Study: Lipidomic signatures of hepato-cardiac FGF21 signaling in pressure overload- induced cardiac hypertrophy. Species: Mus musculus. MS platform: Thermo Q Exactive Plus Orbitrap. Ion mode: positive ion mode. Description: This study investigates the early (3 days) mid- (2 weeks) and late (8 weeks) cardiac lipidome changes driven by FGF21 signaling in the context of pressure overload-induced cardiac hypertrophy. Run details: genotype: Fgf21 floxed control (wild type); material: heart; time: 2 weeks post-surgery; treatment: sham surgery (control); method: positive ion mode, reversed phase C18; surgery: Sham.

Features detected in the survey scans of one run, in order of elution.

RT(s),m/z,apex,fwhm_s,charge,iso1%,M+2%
490,800.6285,2.5e5,12,1,48,-
490,637.4801,1.9e5,7,1,39,-
490,230.2474,9.5e4,58,-,-,-
490,653.4542,8.8e4,4,-,-,-
490,274.1642,8.6e4,67,-,-,-
491,764.5575,4.3e5,12,1,48,-
491,660.5564,2.3e5,8,1,46,-
491,769.5580,1.9e5,9,-,-,-
491,195.1225,1.5e5,26,-,-,-
491,848.6142,1.3e5,17,-,-,-
491,185.9831,1.1e5,32,-,-,-
491,366.2479,1.0e5,31,-,-,-
491,853.6419,9.1e4,16,-,-,-
491,615.4987,8.6e4,7,-,-,-
491,674.5720,8.5e4,7,-,-,-
491,225.2088,7.2e4,15,-,-,-
492,788.5203,4.6e5,13,1,43,-
492,656.5250,2.7e5,8,-,-,-
492,170.1730,1.7e5,76,-,-,-
492,346.2217,1.2e5,32,-,-,-
492,655.5662,1.1e5,9,-,-,-
492,570.4570,1.0e5,67,-,-,-
492,684.5563,9.2e4,10,1,50,-
492,390.2844,8.0e4,42,-,-,-
492,894.6405,7.9e4,8,-,-,-
493,921.6687,2.5e5,11,1,61,22
493,830.6386,2.2e5,8,1,50,-
493,826.5735,1.9e5,8,1,47,-
493,935.6845,1.8e5,9,1,49,-
493,879.6213,1.7e5,9,1,56,-
493,390.2479,9.7e4,29,-,-,-
493,798.5417,9.1e4,7,-,-,-
493,932.6220,8.5e4,9,1,57,-
493,524.8694,7.8e4,9,-,-,-
493,376.2686,7.6e4,30,-,-,-
493,810.5023,7.1e4,6,-,-,-
494,629.5506,1.7e5,10,1,48,-
494,584.2979,1.6e5,12,-,-,-
494,484.3839,1.5e5,32,-,-,-
494,863.6452,8.3e4,7,-,-,-
495,852.6576,3.1e5,8,1,42,-
495,851.5899,1.3e5,12,1,54,-
495,1195.8213,1.1e5,8,-,-,-
495,832.5633,9.6e4,6,-,-,-
495,369.4277,8.0e4,31,-,-,-
496,390.3100,3.1e5,9,2,62,-
496,746.5100,2.8e5,6,1,57,-
496,878.6366,1.7e5,5,-,-,-
496,761.5909,1.3e5,6,-,-,-
497,892.6532,1.2e6,6,1,57,18
497,779.6142,5.6e5,8,1,48,-
497,807.6096,5.5e5,6,-,-,-
497,374.3410,1.1e5,45,-,-,-
497,713.8329,1.1e5,7,3,147,-
499,732.5567,1.9e6,8,1,48,-
499,800.5587,9.5e5,11,1,44,13
499,385.2729,2.7e5,17,1,30,-
500,798.6021,1.6e6,8,1,46,-
500,566.2873,1.9e5,12,-,-,-
502,226.1197,3.0e5,14,-,-,-
503,833.6040,8.9e5,10,-,-,-
503,836.3894,4.4e5,12,-,-,-
503,209.0244,4.1e5,10,-,-,-
503,208.5223,3.8e5,10,2,34,-
503,502.2918,1.9e5,8,-,-,-
504,195.1391,2.7e5,8,-,-,-
505,833.5803,3.8e5,13,-,-,-
505,863.0564,3.0e5,13,-,-,-
505,166.0622,2.9e5,12,-,-,-
505,846.0909,2.7e5,19,-,-,-
506,1280.3558,3.6e5,13,-,-,-
506,834.9106,3.3e5,7,-,-,-
506,419.3146,2.3e5,5,-,-,-
507,208.7706,1.0e6,4,-,-,-
508,747.5969,7.0e5,15,-,-,-
508,833.8126,6.3e5,12,-,-,-
508,780.5906,4.1e5,8,-,-,-
508,514.5343,2.0e5,20,-,-,-
508,424.3623,1.4e5,16,-,-,-
509,750.5992,4.5e5,15,-,-,-
509,774.5884,3.1e5,6,-,-,-
509,704.5582,1.9e5,10,-,-,-
511,768.5528,1.0e6,10,1,42,-
511,858.5878,5.1e5,13,-,-,-
511,150.1276,2.1e5,302,-,-,-
512,790.7738,5.6e5,12,1,75,-
512,789.7659,4.4e5,10,-,-,-
512,696.5778,4.2e5,10,1,40,-
512,1466.1678,3.8e5,10,-,-,-
512,195.6847,2.2e5,8,-,-,-
512,195.6597,2.0e5,8,-,-,-
512,334.3370,2.0e5,33,-,-,-
512,609.5240,1.9e5,10,-,-,-
512,765.5256,1.7e5,10,-,-,-
512,535.6251,1.7e5,8,-,-,-
512,222.1484,1.4e5,10,-,-,-
512,195.6834,1.3e5,6,-,-,-
512,195.7967,9.3e4,6,-,-,-
514,1484.1031,1.4e6,8,1,99,35
514,780.5530,1.0e6,10,1,42,-
